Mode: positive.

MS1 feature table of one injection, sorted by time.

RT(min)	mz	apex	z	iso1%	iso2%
12.94	101.508	1.1e1	-	-	-
12.94	153.966	9.4e0	-	-	-
12.95	125.975	1.6e1	-	-	-
12.95	385.303	1.4e1	-	-	-
12.95	114.018	7.1e0	-	-	-
12.96	100.017	1.4e1	-	-	-
12.96	509.288	8.1e0	-	-	-
12.97	143.963	4.3e1	-	-	-
12.97	140.998	3.4e1	-	-	-
12.97	110.524	6.1e0	-	-	-
12.98	243.894	3.0e1	-	-	-
12.99	201.014	1.6e1	-	-	-
12.99	101.012	1.1e1	-	-	-
12.99	125.965	9.7e0	-	-	-
13.00	102.092	9.8e0	-	-	-
13.00	354.930	7.1e0	-	-	-
13.01	101.068	1.3e1	-	-	-
13.01	110.519	5.1e0	-	-	-
13.01	102.130	6.1e0	-	-	-
13.02	108.027	4.6e0	-	-	-
13.03	154.999	1.4e1	-	-	-
13.04	100.014	1.8e1	-	-	-
13.04	225.001	7.1e0	-	-	-
13.04	153.123	5.1e0	-	-	-
13.04	171.147	5.1e0	-	-	-
13.04	109.521	5.0e0	-	-	-
13.06	114.020	9.1e0	-	-	-
13.06	114.017	1.1e1	-	-	-
13.07	154.973	2.8e1	-	-	-
13.09	223.997	2.9e1	-	-	-
13.09	153.965	1.0e1	-	-	-
13.09	151.979	4.5e0	-	-	-
13.10	186.987	3.2e1	-	-	-
13.10	158.968	1.8e1	-	-	-
13.10	140.956	1.8e1	-	-	-
13.11	140.996	3.0e1	-	-	-
13.11	146.984	9.1e0	-	-	-
13.11	110.971	8.1e0	-	-	-
13.11	113.518	7.1e0	-	-	-
13.12	183.970	8.3e0	-	-	-
13.12	213.892	6.1e0	-	-	-
13.12	241.893	2.8e1	-	-	-
13.13	142.993	2.1e1	-	-	-
13.13	101.513	1.1e1	-	-	-
13.14	243.886	2.9e1	-	-	-
13.14	145.959	2.6e1	-	-	-
13.14	100.958	9.1e0	-	-	-
13.14	169.981	7.1e0	-	-	-
13.14	130.008	5.1e0	-	-	-
13.15	112.523	2.9e1	-	-	-
13.15	110.525	8.1e0	-	-	-
13.17	241.888	2.0e1	-	-	-
13.17	117.962	1.5e1	-	-	-
13.17	156.994	1.1e1	-	-	-
13.18	165.990	2.5e1	-	-	-
13.19	114.017	6.7e0	-	-	-
13.21	115.967	3.0e1	-	-	-
13.21	337.279	1.9e1	-	-	-
13.21	140.960	1.8e1	-	-	-
13.22	241.892	2.6e1	-	-	-
13.22	284.921	1.7e1	-	-	-
13.22	290.616	9.2e0	-	-	-
13.22	149.991	8.1e0	-	-	-
13.22	224.995	7.1e0	-	-	-
13.22	108.026	5.1e0	-	-	-
13.23	110.020	3.1e1	-	-	-
13.23	196.001	9.1e0	-	-	-
13.23	256.923	8.1e0	-	-	-
13.23	540.200	5.1e0	-	-	-
13.23	113.019	3.5e1	-	-	-
13.23	539.204	2.0e1	-	-	-
13.23	156.995	1.2e1	-	-	-
13.23	101.511	1.0e1	-	-	-
13.23	111.981	7.5e0	-	-	-
13.24	186.981	3.2e1	-	-	-
13.24	112.519	3.1e1	-	-	-
13.24	302.988	1.1e1	-	-	-
13.24	124.959	9.1e0	-	-	-
13.25	142.991	2.0e1	-	-	-
13.25	537.188	1.0e1	-	-	-
13.25	147.953	5.1e0	-	-	-
13.26	108.966	7.0e0	-	-	-
13.27	541.194	1.5e1	-	-	-
13.27	201.007	1.0e1	-	-	-
13.27	125.964	9.1e0	-	-	-
13.28	100.013	2.0e1	-	-	-
13.28	526.426	1.0e1	-	-	-
13.28	182.191	5.1e0	-	-	-
13.29	578.178	1.0e1	-	-	-
13.30	245.886	1.9e1	-	-	-
13.31	465.271	4.4e1	-	-	-
13.31	142.996	1.6e1	-	-	-
13.31	113.523	5.1e0	-	-	-
13.32	223.997	3.9e1	-	-	-
13.32	141.002	3.2e1	-	-	-
13.32	290.617	1.5e1	-	-	-
13.34	128.954	1.3e1	-	-	-
13.34	102.129	1.0e1	-	-	-
13.34	178.993	9.3e0	-	-	-
13.34	108.025	7.1e0	-	-	-
13.34	113.968	2.9e1	-	-	-
13.34	154.967	1.8e1	-	-	-
13.35	312.266	2.8e1	-	-	-
13.35	337.274	1.7e1	-	-	-
13.35	125.970	1.3e1	-	-	-
13.36	505.252	2.3e1	-	-	-
13.36	256.917	1.0e1	-	-	-
13.36	271.097	9.1e0	-	-	-
13.37	163.991	5.1e0	-	-	-
13.38	186.986	3.4e1	-	-	-
13.39	483.279	1.9e1	-	-	-
13.39	145.958	1.5e1	-	-	-
13.39	115.969	3.8e1	-	-	-
13.39	447.260	3.7e1	-	-	-
13.39	101.073	1.9e1	-	-	-
13.40	539.196	2.6e1	-	-	-
13.40	196.000	1.0e1	-	-	-
13.41	242.888	9.1e0	-	-	-
13.43	108.962	5.1e0	-	-	-
13.44	300.987	6.0e0	-	-	-
13.45	110.021	2.9e1	-	-	-
13.45	539.202	2.4e1	-	-	-
13.46	142.997	1.6e1	-	-	-
13.46	178.986	9.1e0	-	-	-
13.47	138.976	1.6e1	-	-	-
13.47	102.092	1.6e1	-	-	-
13.48	284.908	1.1e1	-	-	-
13.48	273.164	6.1e0	-	-	-
13.49	101.073	1.9e1	-	-	-
13.49	570.446	7.1e0	-	-	-
13.50	186.985	3.3e1	-	-	-
13.50	473.262	5.1e0	-	-	-
13.50	140.998	3.8e1	-	-	-
13.50	158.968	2.2e1	-	-	-
13.50	117.964	1.0e1	-	-	-
13.50	130.965	5.9e0	-	-	-
13.51	241.894	2.6e1	-	-	-
13.51	111.120	6.5e0	-	-	-
13.52	354.929	7.1e0	-	-	-
13.53	113.017	3.0e1	-	-	-
13.53	115.971	2.7e1	-	-	-
13.53	101.078	1.5e1	-	-	-
13.53	302.991	1.4e1	-	-	-
13.53	114.017	1.1e1	-	-	-
13.53	101.014	1.0e1	-	-	-
13.54	101.508	1.3e1	-	-	-
13.54	167.001	5.1e0	-	-	-
13.55	102.507	5.1e0	-	-	-
13.56	156.994	1.1e1	-	-	-
13.56	126.979	5.1e0	-	-	-
13.56	125.968	9.1e0	-	-	-
13.57	505.254	1.8e1	-	-	-
13.57	313.914	1.4e1	-	-	-
13.58	113.968	2.6e1	-	-	-
13.58	245.885	1.7e1	-	-	-
13.58	117.962	1.1e1	-	-	-
13.58	101.009	1.0e1	-	-	-
13.58	138.970	8.1e0	-	-	-
13.58	438.405	7.1e0	-	-	-
13.59	141.962	4.4e1	-	-	-
13.59	108.022	7.1e0	-	-	-
13.60	185.999	7.1e0	-	-	-
13.60	159.975	6.1e0	-	-	-
13.61	223.994	3.9e1	-	-	-
13.61	302.988	8.1e0	-	-	-
13.61	124.963	8.1e0	-	-	-
13.61	417.246	7.1e0	-	-	-
13.61	102.510	8.1e0	-	-	-
13.61	182.184	5.1e0	-	-	-
13.62	447.250	2.7e1	-	-	-
13.63	153.964	1.0e1	-	-	-
13.63	639.185	6.1e0	-	-	-
13.64	312.271	2.2e1	-	-	-
13.64	290.607	1.1e1	-	-	-
13.65	110.021	2.7e1	-	-	-
13.66	539.192	1.7e1	-	-	-
13.66	244.884	6.1e0	-	-	-
13.68	102.093	8.7e0	-	-	-
13.69	482.428	8.1e0	-	-	-
13.69	576.553	6.1e0	-	-	-
13.70	128.964	9.9e0	-	-	-
13.71	115.968	3.0e1	-	-	-
13.71	101.016	9.1e0	-	-	-
13.73	117.962	1.3e1	-	-	-
13.74	158.965	2.0e1	-	-	-
13.74	137.972	1.6e1	-	-	-
13.75	258.904	6.1e0	-	-	-
13.76	113.018	3.4e1	-	-	-
13.76	186.986	3.2e1	-	-	-
13.76	145.963	2.8e1	-	-	-
13.76	245.886	2.0e1	-	-	-
13.76	101.011	1.9e1	-	-	-
13.76	102.130	8.1e0	-	-	-
13.76	161.979	5.1e0	-	-	-
13.76	109.520	5.1e0	-	-	-
13.77	137.966	1.5e1	-	-	-
13.77	125.966	9.1e0	-	-	-
13.77	160.985	5.1e0	-	-	-
13.78	592.575	5.1e0	-	-	-
13.79	102.089	1.1e1	-	-	-
13.79	187.992	5.1e0	-	-	-
13.80	144.981	1.5e1	-	-	-
13.81	394.357	6.1e0	-	-	-
13.82	241.889	2.4e1	-	-	-
13.82	153.970	1.0e1	-	-	-
13.82	185.993	5.5e0	-	-	-
13.82	109.520	5.1e0	-	-	-
13.83	284.911	1.9e1	-	-	-
13.83	702.533	1.4e1	-	-	-
13.83	125.972	1.3e1	-	-	-
13.83	112.521	3.4e1	-	-	-
13.83	286.913	1.3e1	-	-	-
13.84	145.959	3.0e1	-	-	-
13.84	117.965	1.3e1	-	-	-
13.85	140.999	4.2e1	-	-	-
13.85	354.924	5.1e0	-	-	-
13.86	663.452	6.1e0	-	-	-
13.87	243.890	3.9e1	-	-	-
13.88	165.989	1.7e1	-	-	-
13.88	128.962	1.1e1	-	-	-
13.88	149.032	8.1e0	-	-	-
13.88	109.520	6.1e0	-	-	-
13.89	145.959	3.0e1	-	-	-
13.89	140.958	1.4e1	-	-	-
13.90	155.013	4.6e0	-	-	-
13.92	178.996	1.3e1	-	-	-
13.92	117.965	1.0e1	-	-	-
13.93	142.996	2.4e1	-	-	-
13.94	101.073	2.3e1	-	-	-
13.94	658.507	1.1e1	-	-	-
13.94	183.966	1.2e1	-	-	-
13.94	790.582	1.0e1	-	-	-
13.94	158.008	5.1e0	-	-	-
13.95	154.971	1.7e1	-	-	-
13.95	144.983	1.5e1	-	-	-
13.95	125.977	1.2e1	-	-	-
13.95	114.018	1.1e1	-	-	-
13.96	137.970	1.2e1	-	-	-
13.97	113.017	3.3e1	-	-	-
13.97	284.919	2.1e1	-	-	-
13.97	575.406	8.0e0	-	-	-
13.99	186.986	4.2e1	-	-	-
13.99	102.511	6.1e0	-	-	-
13.99	112.110	6.0e0	-	-	-
14.00	496.452	8.1e0	-	-	-
14.00	337.263	7.1e0	-	-	-
14.00	610.631	5.1e0	-	-	-
14.01	438.384	9.1e0	-	-	-
14.01	128.955	6.1e0	-	-	-
14.01	167.989	5.1e0	-	-	-
14.02	140.963	1.6e1	-	-	-
14.02	102.133	1.4e1	-	-	-
14.02	574.547	5.1e0	-	-	-
14.03	115.968	2.6e1	-	-	-
14.03	101.070	1.9e1	-	-	-
14.03	312.268	7.1e0	-	-	-
14.04	100.013	2.8e1	-	-	-
14.04	114.022	9.1e0	-	-	-
14.05	141.000	4.1e1	-	-	-
14.06	145.961	1.9e1	-	-	-
14.06	195.997	1.1e1	-	-	-
14.06	161.985	9.1e0	-	-	-
14.06	185.992	8.1e0	-	-	-
14.06	103.962	5.1e0	-	-	-
14.06	546.496	5.1e0	-	-	-
14.07	751.502	9.1e0	-	-	-
14.07	550.548	6.1e0	-	-	-
14.07	536.199	5.1e0	-	-	-
14.08	112.520	3.7e1	-	-	-
14.08	114.017	9.1e0	-	-	-
14.09	223.991	4.4e1	-	-	-
14.09	138.975	1.0e1	-	-	-
14.09	188.977	8.1e0	-	-	-
14.09	450.411	6.1e0	-	-	-
14.10	245.892	2.0e1	-	-	-
14.10	452.417	1.2e1	-	-	-
14.10	113.016	3.3e1	-	-	-
14.10	539.187	2.7e1	-	-	-
14.10	746.567	1.3e1	-	-	-
14.10	702.548	1.2e1	-	-	-
14.10	335.165	1.1e1	-	-	-
14.10	524.510	8.1e0	-	-	-
14.10	568.573	7.8e0	-	-	-
14.11	540.459	6.9e0	-	-	-
14.12	311.268	3.1e1	-	-	-
14.12	144.987	1.5e1	-	-	-
14.12	541.208	1.0e1	-	-	-
14.13	113.970	2.3e1	-	-	-
14.13	352.331	1.1e1	-	-	-
14.13	537.210	9.1e0	-	-	-
14.13	467.287	7.1e0	-	-	-
14.13	506.262	6.1e0	-	-	-
14.15	539.196	4.1e1	-	-	-
14.15	100.017	1.8e1	-	-	-
14.15	586.546	8.1e0	-	-	-
14.15	594.607	8.1e0	-	-	-
14.15	614.482	6.1e0	-	-	-
14.15	580.579	6.1e0	-	-	-
14.15	567.579	5.1e0	-	-	-
14.16	241.886	3.2e1	-	-	-
14.16	311.261	3.1e1	-	-	-
14.16	483.274	1.7e1	-	-	-
14.16	137.966	1.4e1	-	-	-
14.16	100.958	1.1e1	-	-	-
14.16	313.905	1.0e1	-	-	-
14.16	619.439	9.1e0	-	-	-
14.16	125.970	1.5e1	-	-	-
14.16	256.919	1.2e1	-	-	-
14.16	117.964	1.2e1	-	-	-
14.16	466.431	1.0e1	-	-	-
14.16	149.020	8.1e0	-	-	-
14.17	113.017	2.7e1	-	-	-
14.17	443.340	1.4e1	-	-	-
14.17	604.556	9.1e0	-	-	-
14.18	101.013	1.3e1	-	-	-
14.18	608.636	7.1e0	-	-	-
14.19	639.132	1.1e1	-	-	-
14.19	102.130	9.1e0	-	-	-
14.20	505.259	2.4e1	-	-	-
14.20	102.511	7.1e0	-	-	-
14.21	223.996	4.2e1	-	-	-
14.21	245.885	2.4e1	-	-	-
14.21	552.554	1.3e1	-	-	-
14.21	578.180	1.2e1	-	-	-
14.21	102.094	7.1e0	-	-	-
14.21	224.989	7.1e0	-	-	-
14.21	124.964	5.2e0	-	-	-
14.22	270.102	2.7e1	-	-	-
14.22	101.512	1.8e1	-	-	-
14.22	144.989	1.7e1	-	-	-
14.22	103.958	9.1e0	-	-	-
14.23	466.274	3.0e1	-	-	-
14.23	142.996	2.0e1	-	-	-
14.23	596.599	8.1e0	-	-	-
14.23	149.026	6.1e0	-	-	-
14.24	468.462	8.1e0	-	-	-
14.25	539.198	3.1e1	-	-	-
14.25	241.893	2.0e1	-	-	-
14.25	480.457	1.3e1	-	-	-
14.25	179.996	5.1e0	-	-	-
14.26	575.413	1.1e1	-	-	-
14.27	448.263	2.6e1	-	-	-
14.27	314.286	1.3e1	-	-	-
14.27	606.609	9.1e0	-	-	-
14.27	733.467	6.1e0	-	-	-
14.27	160.990	6.1e0	-	-	-
14.27	507.263	1.2e1	-	-	-
14.27	355.287	1.0e1	-	-	-
14.27	163.992	6.1e0	-	-	-
14.28	137.963	1.3e1	-	-	-
14.29	505.247	2.2e1	-	-	-
14.29	114.019	1.3e1	-	-	-
14.29	510.482	1.1e1	-	-	-
14.30	542.201	1.1e1	-	-	-
14.30	146.989	9.8e0	-	-	-
14.31	480.448	9.1e0	-	-	-
14.31	102.100	7.2e0	-	-	-
14.32	153.979	5.4e0	-	-	-
14.32	141.961	3.5e1	-	-	-
14.32	101.075	2.8e1	-	-	-
14.33	290.619	8.1e0	-	-	-
14.33	640.146	5.1e0	-	-	-
14.34	539.204	3.2e1	-	-	-
14.34	541.196	2.2e1	-	-	-
14.34	449.263	1.4e1	-	-	-
14.34	195.999	1.1e1	-	-	-
14.34	506.283	7.1e0	-	-	-
14.35	466.272	2.9e1	-	-	-
14.36	524.523	1.1e1	-	-	-
14.37	144.987	1.9e1	-	-	-
14.37	508.496	7.7e0	-	-	-
14.37	540.424	6.1e0	-	-	-
14.37	644.611	6.1e0	-	-	-
14.37	439.422	4.4e0	-	-	-
14.38	485.293	1.6e1	-	-	-
14.38	504.467	1.2e1	-	-	-
14.38	178.995	9.1e0	-	-	-
14.38	476.428	5.1e0	-	-	-
14.38	113.971	1.7e1	-	-	-
14.39	100.962	1.0e1	-	-	-
14.39	487.388	7.1e0	-	-	-
14.39	606.615	6.1e0	-	-	-
14.40	539.192	2.8e1	-	-	-
14.40	149.030	6.3e0	-	-	-
14.41	636.635	9.1e0	-	-	-
14.41	399.308	9.1e0	-	-	-
14.41	648.647	6.1e0	-	-	-
14.41	285.916	5.1e0	-	-	-
14.42	270.105	2.3e1	-	-	-
14.42	538.526	9.1e0	-	-	-
14.42	632.616	8.1e0	-	-	-
14.42	646.658	5.1e0	-	-	-
14.43	154.969	1.5e1	-	-	-
14.43	483.284	1.2e1	-	-	-
14.43	596.586	7.1e0	-	-	-
14.43	570.450	8.1e0	-	-	-
14.44	638.690	8.1e0	-	-	-
14.44	291.626	7.1e0	-	-	-
14.45	485.298	1.7e1	-	-	-
14.45	564.540	1.0e1	-	-	-
